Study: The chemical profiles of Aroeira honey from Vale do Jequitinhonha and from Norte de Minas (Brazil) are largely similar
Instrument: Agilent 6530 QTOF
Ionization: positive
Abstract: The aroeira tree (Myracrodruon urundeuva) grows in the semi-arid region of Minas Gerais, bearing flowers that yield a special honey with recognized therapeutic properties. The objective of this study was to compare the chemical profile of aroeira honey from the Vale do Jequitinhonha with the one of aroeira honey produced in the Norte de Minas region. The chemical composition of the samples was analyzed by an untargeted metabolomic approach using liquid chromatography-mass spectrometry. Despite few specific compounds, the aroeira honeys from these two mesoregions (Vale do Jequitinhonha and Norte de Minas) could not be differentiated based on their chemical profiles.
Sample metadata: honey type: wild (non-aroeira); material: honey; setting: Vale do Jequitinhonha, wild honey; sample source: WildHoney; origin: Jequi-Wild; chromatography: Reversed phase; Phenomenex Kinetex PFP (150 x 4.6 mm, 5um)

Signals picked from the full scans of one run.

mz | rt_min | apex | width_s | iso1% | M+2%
233.136 | 9.95 | 1.2e3 | 8 | - | -
117.069 | 9.95 | 1.2e3 | 4 | - | -
334.201 | 9.95 | 1.0e3 | 6 | - | -
170.118 | 9.95 | 1.0e3 | 7 | - | -
304.177 | 9.96 | 3.4e3 | 5 | - | -
367.066 | 9.96 | 1.6e3 | 22 | - | -
261.131 | 9.96 | 1.5e3 | 3 | - | -
465.195 | 9.96 | 1.4e3 | 5 | - | -
183.101 | 9.96 | 1.2e3 | 8 | - | -
116.931 | 9.97 | 1.2e3 | 30 | - | -
179.070 | 9.97 | 9.9e2 | 14 | - | -
267.114 | 9.97 | 2.9e3 | 5 | - | -
269.129 | 9.97 | 1.9e3 | 6 | - | -
548.204 | 9.97 | 1.5e3 | 7 | - | -
335.094 | 9.97 | 1.4e3 | 6 | - | -
441.808 | 9.97 | 9.7e2 | 5 | - | -
142.123 | 9.98 | 2.0e3 | 9 | - | -
105.036 | 9.98 | 1.1e3 | 10 | - | -
134.893 | 9.98 | 1.1e3 | 28 | - | -
333.154 | 9.99 | 1.9e3 | 13 | 31 | -
215.125 | 9.99 | 1.6e3 | 3 | - | -
330.177 | 9.99 | 1.2e3 | 4 | - | -
122.056 | 9.99 | 1.1e3 | 8 | - | -
190.051 | 9.99 | 1.1e3 | 4 | - | -
279.159 | 10.00 | 1.6e3 | 13 | - | -
391.158 | 10.00 | 1.6e3 | 4 | - | -
330.171 | 10.00 | 1.0e3 | 19 | - | -
149.061 | 10.01 | 2.0e3 | 5 | - | -
363.113 | 10.01 | 1.1e3 | 3 | - | -
194.117 | 10.02 | 1.6e3 | 6 | - | -
186.149 | 10.02 | 1.3e3 | 33 | - | -
341.264 | 10.02 | 1.1e3 | 10 | - | -
297.243 | 10.02 | 2.2e3 | 4 | - | -
313.176 | 10.02 | 1.4e3 | 5 | - | -
273.182 | 10.02 | 1.1e3 | 8 | - | -
500.213 | 10.02 | 9.5e2 | 8 | - | -
215.127 | 10.03 | 1.4e3 | 8 | - | -
226.141 | 10.03 | 1.2e3 | 4 | - | -
167.104 | 10.03 | 1.0e3 | 6 | - | -
261.044 | 10.03 | 9.6e2 | 9 | - | -
549.215 | 10.05 | 2.0e3 | 17 | - | -
128.952 | 10.05 | 2.0e3 | 32 | - | -
289.127 | 10.05 | 1.4e3 | 9 | - | -
137.964 | 10.06 | 1.2e3 | 12 | - | -
152.903 | 10.06 | 1.0e3 | 9 | - | -
167.071 | 10.07 | 2.2e3 | 6 | - | -
123.116 | 10.07 | 1.2e3 | 7 | - | -
387.162 | 10.08 | 2.7e3 | 4 | 33 | -
259.151 | 10.08 | 1.8e3 | 6 | - | -
261.126 | 10.08 | 1.6e3 | 24 | - | -
273.094 | 10.08 | 1.2e3 | 29 | - | -
304.187 | 10.08 | 1.2e3 | 4 | - | -
123.099 | 10.09 | 2.9e3 | 22 | - | -
271.108 | 10.09 | 2.2e3 | 3 | - | -
179.069 | 10.09 | 2.1e3 | 5 | - | -
269.129 | 10.09 | 1.3e3 | 3 | - | -
377.177 | 10.09 | 1.1e3 | 10 | - | -
349.184 | 10.09 | 1.1e3 | 13 | - | -
105.033 | 10.09 | 1.0e3 | 6 | - | -
533.221 | 10.10 | 1.3e3 | 12 | - | -
394.304 | 10.10 | 1.1e3 | 11 | - | -
239.124 | 10.11 | 1.3e3 | 6 | - | -
152.983 | 10.11 | 9.8e2 | 17 | - | -
148.041 | 10.11 | 9.7e2 | 11 | - | -
150.056 | 10.12 | 2.8e3 | 4 | - | -
571.236 | 10.12 | 2.0e3 | 21 | - | -
352.157 | 10.12 | 1.6e3 | 6 | - | -
239.127 | 10.12 | 1.1e3 | 6 | - | -
427.162 | 10.12 | 1.1e3 | 11 | - | -
174.055 | 10.13 | 4.0e3 | 4 | - | -
230.013 | 10.13 | 3.1e3 | 4 | - | -
357.152 | 10.13 | 2.1e3 | 5 | - | -
104.050 | 10.13 | 1.7e3 | 7 | - | -
236.030 | 10.13 | 1.4e3 | 4 | - | -
167.032 | 10.13 | 1.0e3 | 5 | - | -
174.992 | 10.13 | 9.6e2 | 4 | - | -
351.102 | 10.13 | 3.5e3 | 9 | - | -
265.025 | 10.13 | 1.4e3 | 20 | - | -
114.948 | 10.13 | 9.8e2 | 7 | - | -
333.183 | 10.14 | 2.3e3 | 10 | - | -
365.156 | 10.14 | 1.7e3 | 3 | - | -
118.064 | 10.14 | 1.1e3 | 4 | - | -
170.996 | 10.14 | 1.1e3 | 7 | - | -
476.308 | 10.15 | 2.0e3 | 4 | 33 | -
459.280 | 10.15 | 1.8e3 | 5 | 48 | -
359.170 | 10.15 | 1.4e3 | 3 | - | -
548.198 | 10.15 | 1.2e3 | 7 | - | -
144.103 | 10.15 | 1.0e3 | 20 | - | -
120.081 | 10.16 | 2.7e3 | 9 | - | -
441.296 | 10.16 | 1.2e3 | 18 | - | -
343.138 | 10.17 | 3.9e3 | 4 | - | -
180.101 | 10.17 | 2.9e3 | 5 | - | -
159.012 | 10.17 | 2.3e3 | 5 | - | -
126.969 | 10.17 | 2.0e3 | 3 | - | -
351.142 | 10.17 | 1.3e3 | 4 | - | -
134.942 | 10.17 | 1.0e3 | 11 | - | -
369.153 | 10.17 | 9.7e2 | 11 | - | -
547.200 | 10.18 | 3.9e3 | 6 | 26 | -
211.030 | 10.18 | 3.0e3 | 5 | - | -
353.301 | 10.18 | 1.7e3 | 17 | - | -
153.138 | 10.18 | 1.3e3 | 9 | - | -
126.948 | 10.18 | 1.1e3 | 4 | - | -
283.113 | 10.18 | 1.0e3 | 3 | - | -
112.076 | 10.18 | 1.0e3 | 6 | - | -
162.092 | 10.19 | 2.8e3 | 5 | - | -
109.068 | 10.19 | 1.7e3 | 4 | - | -
251.127 | 10.19 | 1.6e3 | 5 | - | -
419.312 | 10.19 | 1.4e3 | 6 | - | -
110.071 | 10.19 | 1.3e3 | 23 | - | -
111.086 | 10.19 | 1.2e3 | 5 | - | -
478.274 | 10.19 | 1.1e3 | 7 | - | -
388.133 | 10.19 | 1.1e3 | 16 | - | -
487.214 | 10.19 | 1.1e3 | 6 | - | -
261.043 | 10.19 | 9.6e2 | 9 | - | -
227.111 | 10.19 | 2.9e3 | 9 | - | -
205.018 | 10.19 | 1.4e3 | 5 | - | -
453.174 | 10.19 | 1.1e3 | 6 | - | -
425.216 | 10.19 | 1.0e3 | 7 | - | -
103.055 | 10.19 | 1.0e3 | 9 | - | -
418.244 | 10.20 | 3.3e3 | 6 | 28 | -
233.077 | 10.20 | 2.4e3 | 4 | - | -
147.081 | 10.20 | 2.1e3 | 7 | - | -
109.073 | 10.20 | 1.7e3 | 15 | - | -
255.062 | 10.20 | 1.5e3 | 5 | - | -
189.128 | 10.20 | 1.4e3 | 6 | - | -
277.068 | 10.20 | 1.4e3 | 4 | - | -
213.074 | 10.21 | 3.1e3 | 5 | - | -
369.191 | 10.21 | 3.1e3 | 13 | - | -
371.167 | 10.21 | 2.7e3 | 7 | - | -
233.080 | 10.21 | 2.2e3 | 6 | - | -
129.071 | 10.21 | 1.8e3 | 5 | - | -
495.240 | 10.21 | 1.3e3 | 6 | - | -
217.044 | 10.21 | 1.2e3 | 4 | - | -
124.040 | 10.21 | 1.2e3 | 14 | - | -
328.151 | 10.21 | 1.0e3 | 4 | - | -
284.093 | 10.22 | 3.8e3 | 4 | 22 | -
266.080 | 10.22 | 2.9e3 | 5 | - | -
307.106 | 10.22 | 1.8e3 | 5 | - | -
209.043 | 10.22 | 1.0e3 | 4 | - | -
234.076 | 10.23 | 3.0e3 | 5 | - | -
169.017 | 10.23 | 1.1e3 | 4 | - | -
195.066 | 10.23 | 9.8e2 | 2 | - | -
283.108 | 10.24 | 1.5e3 | 2 | - | -
365.107 | 10.24 | 1.2e3 | 17 | - | -
316.154 | 10.24 | 1.1e3 | 4 | - | -
122.055 | 10.24 | 1.1e3 | 13 | - | -
313.175 | 10.24 | 9.7e2 | 5 | - | -
373.147 | 10.24 | 2.1e3 | 5 | - | -
343.170 | 10.24 | 1.2e3 | 4 | - | -
211.134 | 10.25 | 1.7e3 | 6 | - | -
144.044 | 10.25 | 1.5e3 | 9 | - | -
111.088 | 10.25 | 1.3e3 | 7 | - | -
338.160 | 10.26 | 2.2e3 | 4 | - | -
317.119 | 10.27 | 1.9e3 | 14 | - | -
279.160 | 10.27 | 1.5e3 | 14 | - | -
337.092 | 10.27 | 1.0e3 | 4 | - | -
197.072 | 10.27 | 1.0e3 | 3 | - | -
273.131 | 10.27 | 9.6e2 | 7 | - | -
251.120 | 10.28 | 3.2e3 | 5 | - | -
139.038 | 10.28 | 2.3e3 | 5 | - | -
186.148 | 10.28 | 1.1e3 | 27 | - | -
215.126 | 10.28 | 1.1e3 | 10 | - | -
419.317 | 10.28 | 9.6e2 | 8 | - | -
139.112 | 10.29 | 2.2e3 | 19 | - | -
426.168 | 10.29 | 1.6e3 | 4 | - | -
351.142 | 10.29 | 1.2e3 | 3 | - | -
135.118 | 10.29 | 1.0e3 | 3 | - | -
247.131 | 10.29 | 2.6e3 | 5 | - | -
123.082 | 10.29 | 2.6e3 | 5 | - | -
411.156 | 10.29 | 1.2e3 | 5 | - | -
216.979 | 10.29 | 1.2e3 | 17 | - | -
208.142 | 10.29 | 1.1e3 | 5 | - | -
131.085 | 10.29 | 1.1e3 | 5 | - | -
167.108 | 10.29 | 1.1e3 | 11 | - | -
309.098 | 10.29 | 1.1e3 | 3 | - | -
345.155 | 10.29 | 1.0e3 | 9 | - | -
158.996 | 10.29 | 9.7e2 | 6 | - | -
305.158 | 10.30 | 1.5e3 | 9 | - | -
135.045 | 10.30 | 1.4e3 | 12 | - | -
225.149 | 10.30 | 1.4e3 | 14 | - | -
207.032 | 10.30 | 1.3e3 | 27 | - | -
309.123 | 10.30 | 1.0e3 | 3 | - | -
399.221 | 10.30 | 1.0e3 | 4 | - | -
136.990 | 10.30 | 9.9e2 | 7 | - | -
250.086 | 10.30 | 9.5e2 | 10 | - | -
509.218 | 10.30 | 9.5e2 | 6 | - | -
133.100 | 10.31 | 1.3e3 | 15 | - | -
136.114 | 10.31 | 1.1e3 | 11 | - | -
365.182 | 10.31 | 1.1e3 | 7 | - | -
134.062 | 10.31 | 1.0e3 | 11 | - | -
253.100 | 10.31 | 9.8e2 | 7 | - | -
387.164 | 10.32 | 2.6e3 | 6 | 34 | -
365.104 | 10.32 | 1.2e3 | 4 | - | -
347.168 | 10.32 | 1.2e3 | 8 | - | -
167.105 | 10.32 | 1.1e3 | 4 | - | -
109.029 | 10.33 | 2.3e3 | 9 | - | -
304.187 | 10.33 | 1.7e3 | 3 | - | -
151.112 | 10.33 | 1.3e3 | 7 | - | -
303.148 | 10.34 | 1.1e3 | 12 | - | -
290.102 | 10.35 | 2.7e3 | 5 | - | -
